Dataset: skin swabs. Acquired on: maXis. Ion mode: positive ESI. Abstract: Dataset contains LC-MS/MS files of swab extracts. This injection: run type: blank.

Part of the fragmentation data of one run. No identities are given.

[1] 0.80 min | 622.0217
"m/z (Th)","Intensity"
"227.925","3"
"228.970","5"
"270.979","4"
"286.946","3"
"330.946","3"
"331.956","7"
"332.943","3"
"352.941","3"
"393.965","4"
"495.978","3"
"540.009","12"
"541.013","3"
"542.980","3"
"622.026","100"

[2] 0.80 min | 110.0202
"m/z (Th)","Intensity"
"87.004","47"
"89.509","89"
"98.512","100"
"100.251","14"
"110.019","21"

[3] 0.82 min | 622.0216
"m/z (Th)","Intensity"
"227.931","7"
"229.923","4"
"261.952","4"
"267.945","8"
"287.948","6"
"330.958","5"
"371.976","6"
"372.948","6"
"402.996","4"
"456.991","5"
"478.009","5"
"540.003","10"
"558.003","4"
"622.028","100"

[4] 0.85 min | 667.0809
"m/z (Th)","Intensity"
"228.121","14"
"229.126","8"
"274.924","7"
"320.805","7"
"349.974","6"
"351.953","7"
"393.967","8"
"413.980","7"
"478.007","6"
"525.907","6"
"541.002","5"
"575.773","5"
"622.032","100"
"623.035","39"

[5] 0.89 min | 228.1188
"m/z (Th)","Intensity"
"80.891","9"
"143.000","77"
"145.930","100"
"163.939","22"
"180.992","70"
"186.955","45"
"186.990","72"
"187.918","77"
"213.111","81"

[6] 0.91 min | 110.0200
"m/z (Th)","Intensity"
"82.996","86"
"98.012","18"
"99.011","100"

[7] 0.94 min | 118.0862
"m/z (Th)","Intensity"
"99.950","19"
"118.087","100"

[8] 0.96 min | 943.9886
"m/z (Th)","Intensity"
"226.097","20"
"228.120","31"
"250.049","5"
"310.758","9"
"460.516","5"
"544.910","5"
"605.759","9"
"631.607","14"
"788.021","13"
"850.949","12"
"943.998","100"

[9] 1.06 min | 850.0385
"m/z (Th)","Intensity"
"206.149","14"
"228.121","10"
"314.081","17"
"319.997","11"
"337.853","14"
"414.800","14"
"471.826","11"
"508.656","19"
"543.975","19"
"675.996","22"
"757.604","18"
"807.904","25"
"808.002","100"
"810.008","11"

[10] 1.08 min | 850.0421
"m/z (Th)","Intensity"
"228.188","21"
"444.938","24"
"482.023","17"
"510.941","33"
"563.918","22"
"618.753","16"
"675.974","85"
"723.837","17"
"754.022","18"
"807.993","95"
"808.021","100"
"808.959","21"
"809.015","61"
"815.619","47"

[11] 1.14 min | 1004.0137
"m/z (Th)","Intensity"
"475.816","26"
"506.658","19"
"548.569","25"
"599.249","6"
"762.655","17"
"796.701","30"
"801.572","7"
"833.532","15"
"855.733","28"
"906.749","6"
"911.522","20"
"943.984","100"
"944.990","55"
"945.972","15"

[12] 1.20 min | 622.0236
"m/z (Th)","Intensity"
"205.963","3"
"225.927","5"
"260.062","4"
"289.944","5"
"311.947","4"
"329.958","6"
"331.956","6"
"353.953","4"
"393.971","7"
"477.987","5"
"478.039","4"
"493.757","4"
"540.006","12"
"622.029","100"

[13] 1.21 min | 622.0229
"m/z (Th)","Intensity"
"225.934","4"
"243.943","3"
"248.911","3"
"323.251","4"
"351.971","3"
"373.957","3"
"393.978","11"
"413.967","3"
"455.993","3"
"475.999","7"
"477.976","3"
"506.850","3"
"540.007","10"
"622.029","100"

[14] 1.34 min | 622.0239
"m/z (Th)","Intensity"
"217.990","3"
"249.896","4"
"267.945","4"
"269.932","4"
"274.932","6"
"309.951","5"
"331.954","3"
"393.964","5"
"455.988","7"
"476.010","3"
"477.992","4"
"540.002","10"
"541.028","3"
"622.028","100"

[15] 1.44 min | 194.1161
"m/z (Th)","Intensity"
"83.023","96"
"111.006","86"
"113.969","63"
"135.851","18"
"137.107","100"
"151.925","73"
"154.967","58"

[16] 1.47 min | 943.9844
"m/z (Th)","Intensity"
"191.123","4"
"304.853","16"
"338.800","7"
"395.811","15"
"416.317","4"
"497.780","15"
"510.735","11"
"590.012","12"
"674.868","15"
"726.871","10"
"847.822","9"
"870.704","5"
"875.897","11"
"943.989","100"

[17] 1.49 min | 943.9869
"m/z (Th)","Intensity"
"153.054","18"
"166.040","22"
"166.915","17"
"374.755","5"
"410.738","17"
"643.561","20"
"665.745","13"
"777.370","13"
"790.642","21"
"799.782","12"
"843.661","6"
"900.012","16"
"938.526","6"
"943.990","100"

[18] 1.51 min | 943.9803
"m/z (Th)","Intensity"
"269.170","29"
"428.732","20"
"557.865","12"
"698.724","7"
"714.653","19"
"719.835","9"
"824.573","26"
"863.463","14"
"894.025","23"
"943.983","100"

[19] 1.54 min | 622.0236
"m/z (Th)","Intensity"
"250.934","3"
"254.926","2"
"267.937","2"
"270.918","4"
"309.955","4"
"313.952","3"
"352.941","3"
"358.961","2"
"413.979","8"
"476.075","3"
"477.978","4"
"540.015","11"
"557.998","2"
"622.030","100"

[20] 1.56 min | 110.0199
"m/z (Th)","Intensity"
"87.511","54"
"89.509","17"
"97.514","43"
"98.514","100"
"99.947","32"
"106.171","7"
"110.021","33"

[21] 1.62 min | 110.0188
"m/z (Th)","Intensity"
"98.016","38"
"98.929","22"
"99.015","100"

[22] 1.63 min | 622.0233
"m/z (Th)","Intensity"
"184.972","3"
"208.965","3"
"249.932","3"
"267.942","3"
"269.939","4"
"285.948","3"
"291.938","3"
"393.967","5"
"413.978","4"
"455.981","3"
"459.661","3"
"475.989","3"
"539.998","14"
"622.028","100"

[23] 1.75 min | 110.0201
"m/z (Th)","Intensity"
"86.839","2"
"89.506","27"
"98.015","14"
"98.512","100"
"110.020","39"

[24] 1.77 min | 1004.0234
"m/z (Th)","Intensity"
"80.952","33"
"228.120","26"
"341.996","14"
"391.812","15"
"421.946","16"
"688.580","11"
"700.986","12"
"718.665","15"
"859.832","16"
"890.750","11"
"943.991","100"
"945.002","24"
"958.960","11"
"988.786","16"

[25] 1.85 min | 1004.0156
"m/z (Th)","Intensity"
"228.142","5"
"292.782","9"
"373.079","9"
"375.946","8"
"430.876","10"
"473.400","12"
"638.915","9"
"906.411","5"
"935.010","4"
"943.993","100"
"944.982","10"
"945.016","15"
"945.689","4"
"957.996","10"

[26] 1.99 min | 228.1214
"m/z (Th)","Intensity"
"122.869","18"
"122.962","96"
"128.955","100"
"200.977","51"
"210.008","56"
"213.056","78"
"226.035","29"

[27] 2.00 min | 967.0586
"m/z (Th)","Intensity"
"299.929","3"
"321.926","3"
"545.958","4"
"565.970","2"
"677.966","8"
"789.991","12"
"790.996","3"
"922.007","100"
"923.014","21"

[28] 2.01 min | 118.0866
"m/z (Th)","Intensity"
"91.051","17"
"118.084","100"

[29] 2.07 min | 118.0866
"m/z (Th)","Intensity"
"81.968","2"
"118.088","100"

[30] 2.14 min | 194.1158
"m/z (Th)","Intensity"
"111.514","31"
"194.119","100"

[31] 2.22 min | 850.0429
"m/z (Th)","Intensity"
"228.126","18"
"451.977","23"
"482.983","22"
"527.857","13"
"622.022","14"
"627.968","16"
"652.084","22"
"661.553","18"
"703.097","15"
"768.790","15"
"807.992","100"
"808.044","15"
"809.002","41"
"850.049","63"

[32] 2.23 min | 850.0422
"m/z (Th)","Intensity"
"181.085","15"
"227.928","19"
"318.937","17"
"341.020","14"
"405.857","16"
"476.975","15"
"516.803","14"
"663.955","14"
"716.771","14"
"729.668","16"
"808.005","93"
"808.139","20"
"809.005","14"
"850.047","100"

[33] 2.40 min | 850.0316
"m/z (Th)","Intensity"
"185.122","16"
"224.023","14"
"228.122","18"
"243.173","22"
"250.915","12"
"297.970","20"
"340.845","16"
"366.713","12"
"370.970","20"
"419.983","11"
"618.123","13"
"676.014","13"
"761.534","22"
"807.994","100"

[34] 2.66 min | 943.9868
"m/z (Th)","Intensity"
"171.105","16"
"234.015","14"
"305.244","17"
"496.757","11"
"554.573","5"
"583.857","9"
"655.135","9"
"693.913","21"
"804.624","11"
"821.104","10"
"827.779","9"
"876.948","10"
"914.088","17"
"943.994","100"

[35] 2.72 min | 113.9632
"m/z (Th)","Intensity"
"90.948","32"
"113.963","100"

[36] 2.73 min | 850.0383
"m/z (Th)","Intensity"
"324.935","20"
"340.016","18"
"462.824","23"
"536.841","17"
"544.955","27"
"580.632","15"
"603.000","13"
"676.030","23"
"677.020","16"
"686.802","20"
"708.427","15"
"759.167","21"
"808.008","100"
"809.011","32"

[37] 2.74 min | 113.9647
"m/z (Th)","Intensity"
"110.241","6"
"113.966","100"

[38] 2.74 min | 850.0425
"m/z (Th)","Intensity"
"227.008","13"
"228.120","14"
"268.882","12"
"270.136","11"
"474.941","10"
"487.835","12"
"548.953","13"
"558.263","14"
"583.963","11"
"613.129","14"
"645.938","10"
"715.178","15"
"808.006","100"
"850.052","31"

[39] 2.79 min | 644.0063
"m/z (Th)","Intensity"
"228.130","28"
"333.898","24"
"381.992","13"
"392.005","22"
"436.141","36"
"452.290","27"
"470.029","18"
"537.095","19"
"537.884","25"
"546.940","14"
"548.417","25"
"550.084","17"
"586.135","30"
"644.003","100"

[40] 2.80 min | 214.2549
"m/z (Th)","Intensity"
"84.961","23"
"131.928","28"
"144.000","26"
"172.980","17"
"179.095","19"
"211.843","7"
"214.254","100"

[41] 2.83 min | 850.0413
"m/z (Th)","Intensity"
"155.989","16"
"199.030","11"
"228.124","22"
"230.927","15"
"389.008","27"
"433.250","17"
"554.930","21"
"604.743","12"
"655.991","12"
"665.066","11"
"807.999","100"
"808.994","51"
"821.879","12"
"850.052","22"

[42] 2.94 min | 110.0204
"m/z (Th)","Intensity"
"76.516","17"
"78.004","23"
"82.998","20"
"86.506","4"
"89.507","52"
"94.708","6"
"98.514","100"
"98.645","5"
"110.020","46"

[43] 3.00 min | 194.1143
"m/z (Th)","Intensity"
"87.065","100"
"122.077","100"

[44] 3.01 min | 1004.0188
"m/z (Th)","Intensity"
"80.950","18"
"439.869","17"
"671.788","12"
"754.531","9"
"787.420","17"
"801.749","16"
"806.115","17"
"808.639","8"
"876.858","16"
"908.786","20"
"923.845","9"
"943.930","13"
"943.993","100"
"944.984","59"

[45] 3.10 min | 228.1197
"m/z (Th)","Intensity"
"90.988","46"
"145.931","60"
"186.954","78"
"189.016","52"
"210.049","100"
"212.105","42"

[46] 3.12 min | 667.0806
"m/z (Th)","Intensity"
"228.122","6"
"245.938","6"
"268.919","7"
"308.067","6"
"311.000","9"
"331.955","7"
"333.967","7"
"393.968","12"
"399.960","7"
"457.993","8"
"477.976","13"
"622.031","100"
"623.031","25"
"624.043","7"

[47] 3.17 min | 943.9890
"m/z (Th)","Intensity"
"228.115","16"
"257.123","13"
"322.757","6"
"343.909","17"
"556.873","11"
"577.690","11"
"585.899","11"
"667.530","18"
"697.577","11"
"751.788","12"
"767.906","11"
"818.573","8"
"891.939","8"
"943.978","100"

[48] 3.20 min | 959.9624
"m/z (Th)","Intensity"
"229.895","6"
"292.786","14"
"411.964","39"
"527.752","15"
"546.830","17"
"695.117","15"
"698.989","22"
"736.065","27"
"739.057","16"
"801.841","18"
"888.095","5"
"909.394","15"
"957.984","20"
"959.966","100"

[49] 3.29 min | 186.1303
"m/z (Th)","Intensity"
"75.024","16"
"103.059","21"
"121.073","22"
"125.035","18"
"127.093","24"
"145.105","27"
"161.966","9"
"162.978","25"
"163.114","100"
"165.116","18"
"186.131","60"

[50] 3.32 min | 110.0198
"m/z (Th)","Intensity"
"87.004","53"
"90.882","7"
"99.024","10"
"99.899","17"
"100.945","40"
"102.035","70"
"110.020","100"

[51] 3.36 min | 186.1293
"m/z (Th)","Intensity"
"99.040","2"
"99.063","16"
"138.988","3"
"142.994","12"
"145.003","9"
"145.062","17"
"145.105","27"
"146.104","11"
"161.970","12"
"163.112","60"
"186.132","100"

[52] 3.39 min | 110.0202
"m/z (Th)","Intensity"
"89.508","58"
"98.514","100"
"98.764","5"
"99.016","31"
"99.510","33"
"110.023","49"

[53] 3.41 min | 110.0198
"m/z (Th)","Intensity"
"79.177","3"
"81.942","11"
"87.503","10"
"89.508","28"
"96.004","11"
"98.513","100"
"110.018","10"

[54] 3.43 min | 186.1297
"m/z (Th)","Intensity"
"75.031","8"
"117.979","6"
"125.975","11"
"127.093","32"
"144.094","7"
"145.102","13"
"145.946","4"
"146.107","5"
"157.122","15"
"163.115","44"
"164.111","5"
"164.133","7"
"165.115","3"
"186.131","100"

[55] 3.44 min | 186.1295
"m/z (Th)","Intensity"
"99.061","25"
"117.955","16"
"127.098","3"
"130.124","17"
"141.958","16"
"142.969","15"
"145.105","100"
"158.117","22"
"163.118","63"
"164.118","19"
"168.972","9"
"181.951","14"
"186.131","70"

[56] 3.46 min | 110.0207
"m/z (Th)","Intensity"
"89.510","100"
"98.513","57"
"110.022","26"

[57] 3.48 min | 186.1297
"m/z (Th)","Intensity"
"75.024","4"
"127.978","16"
"145.104","43"
"145.936","13"
"163.119","83"
"163.957","21"
"164.120","21"
"181.122","14"
"186.129","100"

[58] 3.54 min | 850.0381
"m/z (Th)","Intensity"
"181.131","30"
"186.124","35"
"228.124","21"
"359.952","20"
"414.279","22"
"520.831","26"
"541.969","27"
"543.938","22"
"563.970","30"
"603.937","25"
"683.900","26"
"685.718","21"
"807.987","100"
"808.988","21"

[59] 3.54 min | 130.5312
"m/z (Th)","Intensity"
"113.058","49"
"113.962","100"

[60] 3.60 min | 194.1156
"m/z (Th)","Intensity"
"135.048","24"
"138.069","29"
"154.970","17"
"155.944","5"
"175.073","17"
"194.116","100"
